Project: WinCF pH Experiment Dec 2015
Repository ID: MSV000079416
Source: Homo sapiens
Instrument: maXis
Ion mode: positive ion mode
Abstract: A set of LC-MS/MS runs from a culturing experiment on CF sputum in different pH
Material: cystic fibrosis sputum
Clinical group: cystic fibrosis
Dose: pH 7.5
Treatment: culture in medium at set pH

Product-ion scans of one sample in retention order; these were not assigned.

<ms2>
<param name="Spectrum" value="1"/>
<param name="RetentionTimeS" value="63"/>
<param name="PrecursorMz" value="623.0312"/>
<MZ>150.0750 188.0653 201.1217 225.1626 244.1235 269.9367 287.9460 307.1496 309.1246 338.9136 346.0135 351.1689 353.9534 383.9288 391.0074 393.9711 396.9458 398.8333 438.2054 440.2510 499.4753 502.1178 513.8384 540.0082 541.0161 542.0038 548.2417 558.0285 559.3333 566.2605 576.3531 602.5342 607.7422 614.2037 621.3483 623.0275</MZ>
<int>13 12 16 14 14 16 22 14 16 15 12 17 13 14 19 21 18 16 14 15 13 19 15 54 14 13 13 18 14 13 13 16 14 13 13 100</int>
</ms2>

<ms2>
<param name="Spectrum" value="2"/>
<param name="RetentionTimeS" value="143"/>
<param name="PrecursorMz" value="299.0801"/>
<MZ>99.0852 109.1011 121.1061 125.0936 125.9845 127.0510 130.0599 133.0902 135.1136 136.0618 137.0649 143.1197 145.1172 152.0572 153.0608 157.1580 157.9940 159.0928 160.1350 176.9326 187.0987 191.0183 200.9300 210.0070 219.0480 219.9256 221.2217 225.0851 236.8974 241.1725 256.9178 256.9923 257.2632 264.1415 273.0714 285.0321</MZ>
<int>14 15 18 11 11 14 11 19 23 57 17 16 12 100 14 16 14 14 14 13 11 15 14 16 12 12 11 12 13 12 16 11 15 16 15 13</int>
</ms2>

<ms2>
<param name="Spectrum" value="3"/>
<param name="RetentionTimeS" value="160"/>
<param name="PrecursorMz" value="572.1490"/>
<MZ>126.0581 135.0328 136.0627 152.0552 153.0431 153.0509 153.0604 167.0401 177.0913 180.0852 215.1378 227.1357 230.0571 244.1235 247.9682 250.0983 292.1712 292.8818 296.8072 298.0037 305.9801 308.0107 330.0519 348.0689 365.1293 367.0272 376.8300 380.6910 398.9365 402.2109 427.1814 456.1927 456.7279 457.0253 473.2566 569.2878</MZ>
<int>13 14 13 100 16 13 15 15 14 8 12 12 10 9 11 13 8 13 10 12 6 10 9 11 12 11 11 8 7 10 6 14 13 7 11 13</int>
</ms2>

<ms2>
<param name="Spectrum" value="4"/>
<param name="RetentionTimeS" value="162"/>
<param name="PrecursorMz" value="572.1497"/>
<MZ>53.0135 115.0924 126.0670 135.0288 152.0557 153.0337 153.0611 154.0929 156.0758 215.1288 225.0923 262.1454 278.0708 286.1377 286.7968 297.2628 314.1710 336.0942 337.0898 343.0247 350.9155 357.1770 364.0209 384.1547 396.1025 401.2665 404.9224 412.9179 415.2237 425.2115 469.7170 478.9648 490.9111 495.0645 499.1376 540.0062</MZ>
<int>11 10 9 12 100 6 8 5 12 8 7 9 9 7 7 10 7 7 7 12 7 9 9 5 9 6 7 7 8 5 7 9 7 7 6 7</int>
</ms2>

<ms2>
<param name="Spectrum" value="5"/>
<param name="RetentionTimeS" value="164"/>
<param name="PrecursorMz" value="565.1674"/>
<MZ>97.0263 115.0754 133.0581 136.0610 137.0662 137.0871 148.0606 161.0637 163.0765 173.0748 209.0209 216.0878 224.1406 226.1092 227.0218 247.0612 266.1224 312.1096 318.9919 331.2175 332.0722 333.0824 334.2308 337.1081 346.0066 349.2232 368.1896 368.9453 400.2159 428.3161 435.1230 437.1988 471.2477 472.8198 474.2430 487.0998</MZ>
<int>4 7 5 100 5 5 5 8 5 5 6 17 7 5 5 6 5 5 4 5 34 9 4 4 5 4 5 4 4 4 7 8 4 6 4 4</int>
</ms2>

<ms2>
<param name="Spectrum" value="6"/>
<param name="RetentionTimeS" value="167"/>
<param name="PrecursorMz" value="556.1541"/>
<MZ>97.9959 101.1197 112.0462 120.0409 126.0636 127.0538 129.1054 136.0616 137.0621 138.0594 148.0823 175.0680 189.0943 216.0835 233.0699 244.1700 305.1182 316.8439 320.1681 323.0558 323.9998 330.0499 331.2102 338.1088 354.1814 355.1697 363.0618 372.2248 376.0429 393.8939 400.8961 411.0536 416.9753 482.7745 491.0695 521.2775</MZ>
<int>11 12 8 13 12 11 9 100 24 9 9 8 12 7 9 11 11 10 13 9 11 9 8 8 10 10 10 14 7 9 8 9 9 11 11 9</int>
</ms2>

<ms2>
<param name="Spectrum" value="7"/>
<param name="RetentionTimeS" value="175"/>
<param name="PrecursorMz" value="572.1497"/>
<MZ>109.0513 120.9662 126.0649 128.0389 135.0285 136.0598 152.0556 153.0582 154.0609 161.0546 170.0675 171.0826 174.0307 197.0157 204.0757 207.0737 225.0847 229.1325 232.0788 244.1298 250.0827 288.1384 305.1115 306.1228 342.9035 352.9557 368.0068 397.9169 420.0950 421.9632 422.5064 427.1816 435.1647 444.2729 516.9797 537.2015</MZ>
<int>5 4 4 5 13 5 100 18 4 4 4 4 4 4 5 5 10 4 4 4 4 4 5 5 4 4 4 6 5 5 6 5 4 4 4 5</int>
</ms2>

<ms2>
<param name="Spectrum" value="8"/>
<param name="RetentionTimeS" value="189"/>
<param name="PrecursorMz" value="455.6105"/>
<MZ>110.0375 111.0432 112.0505 113.0586 126.0559 129.1095 136.0614 137.0656 138.0501 152.0554 153.0624 155.0816 161.0577 187.1042 200.1391 209.1389 214.1186 216.0867 225.0882 232.0810 267.1190 278.3130 286.1307 297.1088 312.1238 327.9984 332.0725 336.1818 364.0135 368.0090 368.0602 408.0287 412.0905 425.1871 438.2139 453.2087</MZ>
<int>5 6 8 6 7 6 46 16 5 100 9 7 9 6 6 5 6 12 6 8 5 6 7 5 7 5 15 5 5 5 5 5 6 5 7 6</int>
</ms2>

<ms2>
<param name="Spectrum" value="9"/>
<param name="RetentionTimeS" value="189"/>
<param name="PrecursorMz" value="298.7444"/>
<MZ>101.0661 110.0709 111.0745 112.0533 112.1136 115.0882 126.0685 129.1005 130.1121 135.0305 136.0609 137.0661 148.0534 152.0573 163.1451 168.0952 169.0916 173.1543 194.1522 200.1081 212.1336 214.0226 220.8819 225.1240 226.1572 228.9166 230.8508 237.2286 243.0811 243.1989 244.1702 257.2497 258.2510 269.1209 275.2604 292.6846</MZ>
<int>13 14 13 18 15 13 15 53 12 25 100 12 13 62 12 15 15 14 13 12 25 15 13 16 14 12 12 13 14 13 12 22 12 12 14 15</int>
</ms2>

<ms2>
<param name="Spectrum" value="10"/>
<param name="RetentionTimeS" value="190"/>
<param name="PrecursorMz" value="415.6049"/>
<MZ>110.0375 112.0498 127.0889 129.1044 130.1053 136.0613 137.0439 137.0616 143.1198 147.1068 152.0537 157.1158 159.0728 161.0589 181.0924 187.1071 192.0742 209.1332 216.0858 217.0855 229.1551 240.1364 242.1473 244.1266 249.0965 251.1338 257.1549 296.1160 299.1601 303.1355 305.1497 308.0632 324.1432 360.6911 388.0259 412.2197</MZ>
<int>13 100 14 16 11 56 11 20 13 18 13 11 13 15 11 31 43 12 76 16 12 11 11 12 14 11 11 11 13 13 14 13 11 14 11 12</int>
</ms2>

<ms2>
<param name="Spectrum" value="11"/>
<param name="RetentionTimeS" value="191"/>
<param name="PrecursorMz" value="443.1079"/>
<MZ>112.0498 126.0679 127.0495 135.0325 136.0608 136.0885 137.0647 152.0556 153.0556 161.0596 206.0963 216.0871 217.0895 332.0752 425.0752</MZ>
<int>10 9 9 4 100 4 10 75 4 7 3 18 3 15 4</int>
</ms2>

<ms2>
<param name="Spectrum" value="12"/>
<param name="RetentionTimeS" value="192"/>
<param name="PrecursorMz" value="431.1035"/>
<MZ>49.0332 95.0247 110.0752 112.0508 113.0550 126.0662 127.0482 127.0668 127.0886 136.0611 141.1056 145.0622 152.0556 153.0572 155.0787 156.0934 159.0728 161.0570 187.1070 189.0906 216.0878 218.0943 225.0994 232.0784 268.1284 269.1765 300.1250 324.1576 325.1570 330.0467 351.1468 352.2073 365.2245 384.6617 412.2238 426.2291</MZ>
<int>4 5 4 92 10 4 7 5 7 28 4 4 100 11 10 4 6 14 6 4 8 4 4 11 4 4 4 4 4 4 4 5 4 4 4 4</int>
</ms2>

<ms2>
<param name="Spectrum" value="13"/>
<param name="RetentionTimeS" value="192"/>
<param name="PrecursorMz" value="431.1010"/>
<MZ>45.0373 97.0401 110.0716 112.0497 113.0526 116.0722 127.0508 133.0994 135.0361 136.0612 152.0559 153.0593 161.0604 162.0197 171.1190 201.1133 216.0842 219.1346 229.1523 231.1258 232.0839 237.0229 240.1364 259.1864 280.1466 283.1458 289.1178 294.7083 305.0503 311.1658 314.0620 344.1820 346.0145 394.6758 413.2341 426.0938</MZ>
<int>4 4 6 90 5 5 20 4 4 43 100 5 9 4 4 4 16 5 4 4 9 4 4 4 4 4 4 4 8 4 4 4 7 4 4 4</int>
</ms2>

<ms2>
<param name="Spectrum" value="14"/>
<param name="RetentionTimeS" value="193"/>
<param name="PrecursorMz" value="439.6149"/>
<MZ>112.0512 116.0731 120.0824 126.0632 127.0515 127.0877 128.0893 129.0658 129.1017 135.0317 136.0615 137.0660 143.0223 152.0560 153.0608 156.0809 157.1033 161.0556 176.0981 187.1043 206.0876 209.0987 216.0865 217.0872 218.0871 232.0769 234.0982 261.0877 305.0529 332.0800 351.1578 369.1911 379.0252 380.1833 382.7108 408.6997</MZ>
<int>12 5 4 19 4 5 4 4 7 6 100 10 4 80 5 5 4 5 5 6 9 5 28 6 4 4 7 4 6 8 5 4 4 4 5 4</int>
</ms2>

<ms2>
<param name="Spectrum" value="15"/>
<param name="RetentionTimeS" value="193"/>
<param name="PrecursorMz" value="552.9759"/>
<MZ>112.0510 113.0565 127.0802 129.1005 136.0610 144.0618 152.0564 159.0703 173.0513 176.1030 186.0887 192.0774 203.1057 204.0858 207.0740 225.0889 230.1175 246.1280 301.1486 305.0525 313.1784 314.1184 349.6991 372.0986 391.9201 399.1988 405.1908 418.2676 433.5034 450.2005 457.7738 468.0729 491.2682 508.1765 538.6308 547.6463</MZ>
<int>96 23 15 22 100 15 40 15 12 13 12 19 12 33 14 16 13 13 21 17 12 12 17 14 15 12 13 13 12 15 13 12 14 12 14 12</int>
</ms2>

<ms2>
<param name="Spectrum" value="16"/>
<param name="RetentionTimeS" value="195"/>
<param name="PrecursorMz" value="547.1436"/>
<MZ>87.1025 99.0437 110.0271 110.0698 112.0523 119.0846 126.0628 127.0504 127.0877 129.0674 129.1434 136.0622 149.0589 152.0554 155.0816 157.0972 161.0571 172.0799 173.0898 179.0889 183.1439 186.0779 187.1080 189.0881 199.1139 207.0760 207.9934 212.0977 225.0870 234.1457 267.1483 319.1804 339.6901 402.1793 415.2037 470.2560</MZ>
<int>20 25 16 24 27 18 26 52 35 16 17 76 18 20 17 17 21 33 26 16 19 16 16 19 16 29 17 17 100 22 18 18 17 17 16 17</int>
</ms2>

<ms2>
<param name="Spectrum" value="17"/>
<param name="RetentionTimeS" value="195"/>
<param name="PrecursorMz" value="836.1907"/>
<MZ>112.0505 113.0494 126.0537 138.0514 147.0754 161.0578 162.0643 169.1381 179.0730 186.0738 189.0809 192.0770 204.0880 207.0736 208.0793 209.0786 225.0837 244.1299 282.1199 305.0493 305.1121 323.0565 323.0883 337.1631 348.0691 358.1209 385.0806 397.2233 403.0316 404.0272 483.0784 487.1923 514.1285 559.7897 570.2229 588.2932</MZ>
<int>100 16 6 6 6 20 6 7 6 6 10 28 6 17 12 6 21 6 6 39 6 6 7 6 7 7 6 7 19 9 6 6 14 6 6 6</int>
</ms2>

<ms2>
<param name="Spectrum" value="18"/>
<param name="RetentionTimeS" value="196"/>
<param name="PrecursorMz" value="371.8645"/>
<MZ>101.0759 102.0535 110.0724 112.0526 120.0799 123.0566 127.0861 129.1014 131.0912 132.0502 143.0804 151.1143 153.0633 155.0801 171.0790 171.1112 201.1190 203.0887 228.8678 240.1336 251.1098 252.1154 254.0245 255.1435 256.1493 260.1967 268.1216 270.2015 294.1489 308.1327 308.1993 312.1613 313.1739 329.2008 347.1314 353.2226</MZ>
<int>27 34 46 54 37 28 43 94 30 32 42 27 26 57 44 26 36 27 27 37 100 33 27 34 31 34 55 29 28 94 27 74 53 42 32 44</int>
</ms2>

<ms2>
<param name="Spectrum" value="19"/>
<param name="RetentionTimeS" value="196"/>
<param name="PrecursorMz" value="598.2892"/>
<MZ>100.0513 112.0510 136.0616 137.0655 152.0568 161.0622 166.0807 171.1113 213.0908 216.0884 225.0882 307.6795 314.0809 332.0724 332.9385 338.1316 339.1261 341.1797 385.0789 412.2170 428.2036 440.2262 446.7275 492.0793 510.0799 512.5867 513.2352 513.3026 513.7399 514.2394 523.2952 544.2278 591.8521 596.2143 596.3534 598.2923</MZ>
<int>8 16 51 20 76 15 13 9 8 16 11 8 8 13 8 10 15 19 11 9 31 9 9 15 12 8 100 11 67 21 9 8 8 9 8 9</int>
</ms2>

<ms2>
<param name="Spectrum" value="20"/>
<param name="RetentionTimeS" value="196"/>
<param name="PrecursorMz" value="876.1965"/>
<MZ>107.0327 112.0519 126.0625 134.0346 136.0256 136.0601 138.0574 152.0553 153.0542 161.0608 168.0706 187.0771 192.0693 204.0872 207.0754 216.0804 225.0905 231.1017 232.0812 247.0614 268.1631 305.0514 306.0428 324.0645 360.9970 366.1422 376.1937 395.0827 403.0275 470.2172 511.1205 548.2420 562.3182 564.2762 589.8178 757.7925</MZ>
<int>6 17 7 7 8 8 7 100 11 26 7 8 6 8 26 6 19 7 10 7 9 18 6 8 7 10 7 7 9 7 7 7 6 7 6 8</int>
</ms2>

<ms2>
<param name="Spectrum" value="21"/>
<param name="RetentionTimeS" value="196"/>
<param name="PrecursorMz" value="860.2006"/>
<MZ>96.0498 126.0515 136.0624 152.0566 161.0567 162.0602 169.1381 171.0774 173.0843 186.0785 189.0891 190.0909 204.0814 207.0732 216.0866 225.0226 226.0884 228.1045 242.1182 271.0910 286.1173 305.0569 305.1093 345.0493 349.1306 375.1264 396.2061 403.0304 425.0664 425.1052 508.1407 553.2057 635.3508 708.8975 729.1313 751.3435</MZ>
<int>15 28 100 11 42 13 18 12 15 15 12 13 18 22 22 12 13 12 12 11 14 20 11 20 13 12 20 14 18 14 12 16 13 12 12 17</int>
</ms2>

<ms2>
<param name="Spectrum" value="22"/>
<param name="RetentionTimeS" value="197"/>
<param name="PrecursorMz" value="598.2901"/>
<MZ>97.0244 112.0510 126.0556 136.0612 137.0582 143.1167 152.0553 171.0726 173.0908 204.0895 216.0846 225.0852 230.1115 232.0790 246.1030 297.1396 301.1141 313.1893 326.0716 338.1338 371.8417 381.2228 393.1529 413.1357 425.1953 428.2070 428.7094 433.6856 438.2264 465.1358 492.0641 513.2343 513.7368 514.2438 514.6771 595.2956</MZ>
<int>14 25 26 75 15 23 52 17 16 29 21 17 16 21 22 15 15 26 16 23 18 16 19 22 16 48 25 20 20 15 17 100 95 21 25 17</int>
</ms2>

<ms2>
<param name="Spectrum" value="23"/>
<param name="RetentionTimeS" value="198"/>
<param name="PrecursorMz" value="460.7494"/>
<MZ>101.0718 110.0715 112.0516 116.0721 120.0827 127.0851 129.1044 133.0627 136.0623 155.0787 156.0808 172.1007 183.1444 184.1143 203.0971 212.0983 215.0708 223.0230 229.1526 230.1596 231.0641 240.1724 245.1309 291.0950 297.1926 301.1506 327.6519 349.0933 380.8578 382.1762 401.1432 403.8472 418.6822 420.7103 426.2903 447.2064</MZ>
<int>21 20 20 26 17 59 22 21 47 100 20 23 23 18 24 17 18 16 22 19 16 16 23 20 18 21 20 17 17 30 19 17 16 17 22 17</int>
</ms2>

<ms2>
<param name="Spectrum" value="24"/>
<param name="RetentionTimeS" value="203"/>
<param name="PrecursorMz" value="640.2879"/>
<MZ>112.0505 126.0596 129.1073 136.0615 139.0539 146.0550 152.0541 159.0803 177.0860 183.1473 184.1521 186.0947 203.1028 215.1384 225.1061 229.1561 230.1547 236.0843 274.1698 284.1301 290.0785 293.1104 301.1133 326.1900 339.2542 347.1313 355.6610 367.1226 394.1697 468.2750 508.0062 545.2578 573.2982 573.7600 622.2805 640.2958</MZ>
<int>16 14 27 18 23 14 23 15 15 15 17 14 24 23 17 100 19 18 20 17 16 17 24 15 15 14 15 17 22 15 14 14 14 15 15 14</int>
</ms2>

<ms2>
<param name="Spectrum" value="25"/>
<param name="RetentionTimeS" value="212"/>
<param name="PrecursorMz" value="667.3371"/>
<MZ>59.0750 156.0734 171.0644 189.0886 201.1217 223.1151 230.1129 231.1152 233.1216 238.1136 240.1240 270.1785 284.1635 290.1665 297.1573 302.0565 325.1498 326.1443 362.1913 367.1187 370.0650 399.1373 403.1484 403.1843 404.1429 430.0459 456.2650 461.2509 466.5300 490.1848 499.2044 508.0554 515.2228 516.1798 560.1846 606.1409</MZ>
<int>10 10 10 11 19 11 100 34 12 11 11 11 10 10 10 12 48 26 11 12 13 11 10 10 10 12 10 12 15 10 10 12 17 11 10 11</int>
</ms2>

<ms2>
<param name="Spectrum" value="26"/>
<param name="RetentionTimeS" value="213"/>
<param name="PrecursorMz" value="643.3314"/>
<MZ>59.0062 130.0554 136.0768 138.0571 143.0793 148.0630 159.0828 173.0568 182.0781 183.1418 199.1145 209.0880 217.0783 227.0869 229.1506 229.2467 230.1567 240.1240 245.0733 253.1269 280.1632 283.1223 285.0892 286.1382 287.1505 347.2312 387.1830 391.7036 409.1699 433.1391 438.7424 443.6905 455.2068 473.2365 502.3272 585.2592</MZ>
<int>15 19 13 12 12 14 13 14 12 13 14 17 12 14 100 16 28 14 18 16 13 16 13 27 16 13 23 14 13 16 12 16 12 14 13 12</int>
</ms2>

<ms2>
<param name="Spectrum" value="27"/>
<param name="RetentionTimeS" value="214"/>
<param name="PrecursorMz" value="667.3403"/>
<MZ>139.0585 156.0758 157.0932 159.0978 169.0656 179.0356 209.1043 212.0987 213.0825 230.1138 231.1239 232.1059 239.1177 243.0995 247.1393 257.0336 262.1453 297.1566 325.1467 343.1205 345.1709 350.0670 364.1422 366.8786 386.0193 399.1349 415.2277 438.2344 439.2337 452.2271 480.2882 511.2640 515.1324 519.5635 530.2390 628.3048</MZ>
<int>13 10 9 9 9 12 9 8 11 100 10 10 10 9 9 10 9 26 34 9 8 10 10 8 8 12 9 14 8 9 8 11 10 9 8 8</int>
</ms2>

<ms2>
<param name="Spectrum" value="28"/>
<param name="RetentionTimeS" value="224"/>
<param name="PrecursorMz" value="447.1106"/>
<MZ>130.0475 131.0148 132.0192 132.1017 137.0546 151.0044 161.9919 163.0258 164.9171 175.0071 176.0110 180.0105 187.0336 193.0144 194.0204 195.0201 203.0717 205.1250 211.0253 212.0312 229.0001 229.0357 230.0331 284.0363 293.0248 295.0844 311.0571 312.0562 314.1853 329.0659 330.0679 331.0979 345.7327 350.0932 358.1472 374.1644</MZ>
<int>13 14 12 12 11 11 12 11 11 22 12 25 16 92 12 10 11 10 100 12 10 67 11 12 11 11 25 25 11 38 22 12 10 12 11 12</int>
</ms2>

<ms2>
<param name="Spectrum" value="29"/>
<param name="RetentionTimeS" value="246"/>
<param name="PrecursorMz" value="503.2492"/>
<MZ>102.0582 116.0691 120.0828 128.1053 129.1004 132.0992 157.1356 167.0735 169.0958 185.1655 187.1450 195.0695 197.1216 200.1362 202.1181 208.0994 209.0871 216.1479 217.1456 229.1533 230.1153 230.1574 233.2157 243.1395 247.1061 255.1313 260.2114 275.0921 302.1151 325.1316 330.1223 335.1146 341.1129 354.1441 369.2509 387.2038</MZ>
<int>13 13 27 12 34 13 13 12 22 12 23 13 12 17 12 11 14 13 13 100 19 33 12 18 40 12 12 12 12 13 13 13 15 15 19 13</int>
</ms2>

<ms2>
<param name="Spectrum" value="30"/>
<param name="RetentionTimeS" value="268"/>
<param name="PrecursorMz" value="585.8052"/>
<MZ>110.0708 126.0581 136.0735 167.1250 173.1481 203.1015 215.1400 220.1144 229.1533 245.1884 246.1622 254.1607 263.1635 280.1798 283.0922 286.1447 300.1552 301.1502 371.2323 372.2442 374.0797 374.1730 380.6833 399.2423 413.6819 415.1914 421.1998 423.2544 451.2893 477.0916 485.8022 494.2467 496.2419 500.8447 514.2614 530.2338</MZ>
<int>8 10 14 9 9 28 18 8 14 15 8 9 8 10 9 9 100 10 9 9 11 10 9 9 9 9 9 9 10 11 9 9 9 8 8 14</int>
</ms2>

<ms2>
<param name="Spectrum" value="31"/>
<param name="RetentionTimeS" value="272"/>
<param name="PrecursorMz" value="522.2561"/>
<MZ>53.9350 136.0813 165.0525 166.0825 173.1298 184.1467 188.0681 189.0836 199.1055 201.0880 227.0981 261.1631 277.1320 286.1002 286.1308 287.0967 298.1720 301.0693 302.1481 303.1539 306.1298 326.1740 327.9949 364.2108 375.0841 389.2003 400.1907 401.2208 413.1930 417.2199 429.1232 429.1973 441.2403 496.2421 507.4822 514.2483</MZ>
<int>12 10 21 18 10 12 33 17 10 11 12 11 11 15 10 14 20 13 100 23 11 19 12 12 13 23 12 19 14 14 12 12 11 13 13 10</int>
</ms2>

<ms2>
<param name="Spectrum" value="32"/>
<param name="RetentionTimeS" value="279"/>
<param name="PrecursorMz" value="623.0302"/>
<MZ>114.0733 120.0628 120.0835 136.0581 159.0879 171.1295 200.1391 201.1218 227.1928 233.1613 235.1141 244.1268 248.0623 274.9308 302.1500 318.1478 327.0812 350.1640 356.8656 357.1548 360.2232 383.2984 393.9536 415.9779 454.2336 458.9955 477.9889 479.0958 499.6935 540.0107 559.0329 605.9644 607.9572 608.9832 609.9537 623.0308</MZ>
<int>27 23 26 29 36 26 25 29 25 31 27 29 31 26 32 35 26 25 27 25 31 24 33 26 34 39 48 25 24 64 27 38 60 27 43 100</int>
</ms2>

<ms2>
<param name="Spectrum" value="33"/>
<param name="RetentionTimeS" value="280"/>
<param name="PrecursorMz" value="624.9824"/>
<MZ>129.0690 129.0992 130.0509 137.0826 151.0875 159.0875 177.1020 184.0686 185.1030 186.9603 211.0523 221.1273 247.1302 285.1599 289.1687 294.0127 312.1592 326.1615 328.6903 331.9544 360.1165 363.1268 449.0964 493.1694 510.1325 528.0099 539.8821 542.0182 553.9015 557.2390 605.9695 606.7582 607.9512 608.9638 622.0303 623.0252</MZ>
<int>11 9 11 9 9 9 8 10 8 11 12 9 9 11 10 9 8 10 14 11 9 10 9 9 10 8 10 9 9 8 19 10 19 9 100 25</int>
</ms2>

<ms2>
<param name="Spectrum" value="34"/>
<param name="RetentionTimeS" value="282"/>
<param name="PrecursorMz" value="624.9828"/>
<MZ>101.0741 102.0596 129.0667 136.0791 155.1140 159.0930 165.0168 165.0628 166.0885 168.0696 169.0581 229.1507 233.1128 236.9283 244.9165 275.1749 303.2292 309.1251 341.1868 342.0135 350.9496 351.9558 371.2251 450.8718 457.1024 461.1404 464.1934 467.1877 471.2700 485.1326 513.7490 528.1864 553.8983 558.1451 622.0303 623.0318</MZ>
<int>9 10 9 11 9 10 9 9 11 10 10 11 10 10 9 10 9 11 10 11 12 13 10 11 9 10 14 11 11 10 10 9 15 9 100 25</int>
</ms2>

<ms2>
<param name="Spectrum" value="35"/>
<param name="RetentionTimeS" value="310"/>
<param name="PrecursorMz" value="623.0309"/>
<MZ>102.0735 104.0653 130.0599 159.0903 165.0549 206.9682 226.1122 241.0737 262.1711 280.2064 296.8791 319.1837 324.2540 331.9524 335.2201 336.9731 338.1528 354.2451 360.9477 393.9809 407.1577 451.1963 467.7459 474.2517 488.2980 510.0691 510.2840 540.0081 540.0663 540.7179 562.2266 562.2849 563.2362 607.0585 619.7042 623.0298</MZ>
<int>38 33 38 31 32 45 39 42 40 48 55 41 32 32 32 31 34 34 32 32 32 38 32 36 57 32 34 91 31 35 33 34 32 31 36 100</int>
</ms2>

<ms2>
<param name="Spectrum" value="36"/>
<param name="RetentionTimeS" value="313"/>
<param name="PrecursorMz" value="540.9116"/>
<MZ>129.0992 153.0017 154.0065 170.9681 192.0554 200.9539 202.9530 210.0657 211.0664 219.0921 256.0148 274.0271 289.1277 335.0708 339.9720 352.9462 353.9486 354.9433 355.9452 356.9403 360.9098 374.1642 379.0343 380.0403 381.0281 381.0768 382.0322 440.1257 441.9167 442.9620 459.9459 460.9775 508.3823 522.2267 538.9175 540.9108</MZ>
<int>10 18 10 10 9 10 10 23 20 11 10 19 10 11 13 75 30 54 26 15 10 10 70 13 100 15 27 10 10 10 14 10 10 10 31 59</int>
</ms2>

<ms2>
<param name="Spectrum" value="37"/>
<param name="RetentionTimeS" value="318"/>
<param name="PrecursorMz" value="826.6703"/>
<MZ>129.0485 184.0714 185.0723 186.0724 200.9441 220.2029 235.1261 261.1486 264.2655 273.9032 292.9091 301.1382 309.2121 360.2796 366.1405 419.1827 451.7793 466.2296 469.1831 478.9867 490.7351 529.1411 536.2665 541.2405 625.8658 628.6102 644.0235 646.6174 648.6579 651.0193 689.6343 741.4860 749.0782 810.1611 823.6151 824.6481</MZ>
<int>9 100 17 6 6 11 9 6 9 6 7 8 9 8 7 8 8 8 10 6 11 9 6 6 6 9 8 9 6 7 7 7 8 6 8 8</int>
</ms2>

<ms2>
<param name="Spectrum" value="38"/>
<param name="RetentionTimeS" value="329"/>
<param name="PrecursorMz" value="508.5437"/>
<MZ>135.0004 151.0849 159.0752 168.0642 170.9551 184.0710 185.0803 232.2118 240.2256 249.9787 256.2661 264.2674 266.1094 283.0887 286.3155 294.0327 295.1143 331.2139 339.2209 339.2843 346.6830 363.0164 365.1253 366.2734 372.0944 373.2265 395.9363 403.0764 410.9651 416.1679 434.1656 445.0229 459.2164 462.2887 478.3297 508.5461</MZ>
<int>13 15 13 14 10 18 16 11 14 14 11 13 11 11 11 12 10 13 15 10 14 14 11 12 13 12 12 13 10 13 11 11 11 10 12 100</int>
</ms2>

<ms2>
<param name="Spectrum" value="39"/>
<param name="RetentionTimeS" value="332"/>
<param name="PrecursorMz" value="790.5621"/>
<MZ>95.0840 124.9958 132.0877 133.0880 164.0147 184.0722 184.1009 185.0724 196.0932 205.0738 245.0999 247.1895 302.2985 339.2833 340.2986 341.3079 376.2516 413.2617 453.1580 474.1784 481.7143 504.9105 508.2931 585.1008 604.5467 605.5459 605.8818 606.5529 607.5533 608.5821 645.9220 660.4675 672.5381 677.8068 755.7144 788.4344</MZ>
<int>5 8 6 6 5 100 7 11 5 6 5 5 4 5 12 4 5 5 5 5 4 4 5 4 5 24 5 16 7 4 6 5 5 4 5 5</int>
</ms2>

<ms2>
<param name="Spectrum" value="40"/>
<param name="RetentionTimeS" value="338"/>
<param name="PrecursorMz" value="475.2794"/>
<MZ>67.0714 107.0841 118.0327 119.0890 144.0774 162.0476 180.0853 193.0762 195.0618 209.0613 215.0184 216.1714 241.0306 244.1050 261.2547 263.2281 267.1678 272.2870 289.6893 313.2804 316.2924 331.2069 335.1039 337.2696 339.2249 347.0425 355.2231 356.1711 363.0092 376.0318 379.0484 387.9632 404.2230 426.8325 434.2545 442.1302</MZ>
<int>77 53 52 44 50 51 51 66 57 58 42 44 41 45 43 48 51 43 59 40 55 44 45 100 40 40 65 52 48 47 43 48 44 41 54 44</int>
</ms2>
